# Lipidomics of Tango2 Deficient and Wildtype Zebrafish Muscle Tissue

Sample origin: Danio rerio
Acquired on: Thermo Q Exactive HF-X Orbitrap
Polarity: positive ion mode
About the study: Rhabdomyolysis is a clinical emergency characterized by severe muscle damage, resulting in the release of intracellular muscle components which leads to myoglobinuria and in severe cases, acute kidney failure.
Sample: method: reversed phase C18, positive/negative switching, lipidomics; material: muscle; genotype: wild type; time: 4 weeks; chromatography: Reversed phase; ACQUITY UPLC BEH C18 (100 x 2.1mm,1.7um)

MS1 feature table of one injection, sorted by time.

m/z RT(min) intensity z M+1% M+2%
887.5691 11.74 3.0e7 1 57 21
824.6143 11.74 2.6e7 1 52 -
836.6556 11.74 1.3e7 - - -
808.6307 11.74 8.6e6 - - -
587.5488 11.74 8.0e6 - - -
976.6791 11.74 7.5e6 1 68 -
629.5123 11.74 7.2e6 - - -
309.3265 11.74 7.0e6 - - -
714.6047 11.74 6.7e6 - - -
697.5763 11.74 6.0e6 1 50 -
944.7475 11.74 5.4e6 - - -
389.3057 11.74 5.0e6 - - -
369.3367 11.74 4.3e6 - - -
756.6356 11.74 4.2e6 1 49 -
614.5880 11.74 3.9e6 - - -
683.6043 11.74 3.4e6 - - -
483.3686 11.74 3.1e6 - - -
857.7133 11.74 3.0e6 - - -
813.6859 11.77 4.6e7 1 50 13
761.6542 11.77 4.3e7 1 43 -
1006.7264 11.77 1.5e7 1 63 -
821.6529 11.77 8.9e6 - - -
906.7229 11.77 7.8e6 1 71 -
938.6609 11.77 6.8e6 - - -
568.5661 11.77 5.6e6 - - -
848.6163 11.77 5.2e6 1 64 -
856.6724 11.77 5.2e6 - - -
742.5743 11.77 4.8e6 - - -
754.5380 11.77 3.3e6 - - -
805.6803 11.79 4.3e7 1 50 14
889.7196 11.79 1.2e7 - - -
806.6072 11.79 1.1e7 1 54 -
612.5928 11.79 8.9e6 - - -
593.5504 11.79 3.6e6 - - -
682.6339 11.81 2.2e7 1 48 -
810.6824 11.81 1.8e7 - - -
664.6239 11.81 1.5e7 1 49 -
850.6681 11.81 1.4e7 1 68 -
942.6946 11.81 1.3e7 1 51 -
844.6882 11.81 1.1e7 - - -
641.5508 11.81 8.4e6 - - -
829.6149 11.81 6.6e6 - - -
646.6116 11.81 3.8e6 - - -
717.7127 11.81 3.4e6 - - -
699.7021 11.81 2.9e6 - - -
689.5711 11.83 5.0e7 1 47 13
663.5554 11.83 4.6e7 1 44 9
944.7050 11.83 3.0e7 1 69 -
822.6006 11.83 2.6e7 1 49 -
795.6364 11.83 2.6e7 - - -
824.6552 11.83 1.6e7 - - -
768.6361 11.83 1.6e7 1 50 -
779.6627 11.83 1.5e7 - - -
681.5820 11.83 1.4e7 1 45 -
792.5913 11.83 1.2e7 1 55 -
782.6051 11.83 9.5e6 - - -
487.2822 11.83 9.2e6 - - -
903.5631 11.83 8.1e6 - - -
333.2789 11.83 7.2e6 - - -
687.5945 11.83 7.0e6 - - -
755.6438 11.83 6.8e6 - - -
685.5381 11.83 5.8e6 - - -
711.5543 11.83 5.8e6 - - -
856.6330 11.83 5.5e6 1 86 -
641.5869 11.83 5.4e6 - - -
809.6340 11.83 5.0e6 - - -
588.5729 11.83 4.5e6 - - -
606.5832 11.83 3.9e6 - - -
625.5193 11.83 3.0e6 - - -
657.5823 11.85 3.8e7 1 47 -
796.6180 11.85 3.6e7 1 46 -
407.3157 11.85 2.0e7 1 25 -
801.6593 11.85 2.0e7 - - -
820.5845 11.85 1.7e7 1 50 -
1549.2774 11.85 1.2e7 - - -
780.6438 11.85 9.8e6 - - -
850.6286 11.85 5.0e6 1 49 -
656.6194 11.88 5.3e7 1 45 9
638.6085 11.88 3.1e7 1 41 -
818.6736 11.88 2.6e7 1 49 -
562.5562 11.88 1.6e7 1 41 -
943.7411 11.88 1.1e7 - - -
666.6395 11.88 7.8e6 - - -
668.6184 11.88 6.6e6 - - -
650.5737 11.88 3.8e6 - - -
655.5281 11.88 3.2e6 - - -
845.7120 11.90 4.6e7 1 59 18
794.6877 11.90 3.1e7 1 48 -
361.2740 11.90 3.0e7 1 24 -
970.7255 11.90 2.4e7 1 68 -
683.5015 11.90 2.1e7 1 45 -
671.5615 11.90 1.6e7 1 48 -
647.6709 11.90 1.3e7 1 48 -
287.2372 11.90 1.3e7 - - -
688.5890 11.90 1.3e7 - - -
269.2266 11.90 1.0e7 - - -
693.5435 11.90 8.7e6 1 47 -
979.7595 11.90 4.5e6 - - -
910.6906 11.90 4.3e6 - - -
956.7365 11.90 4.1e6 - - -
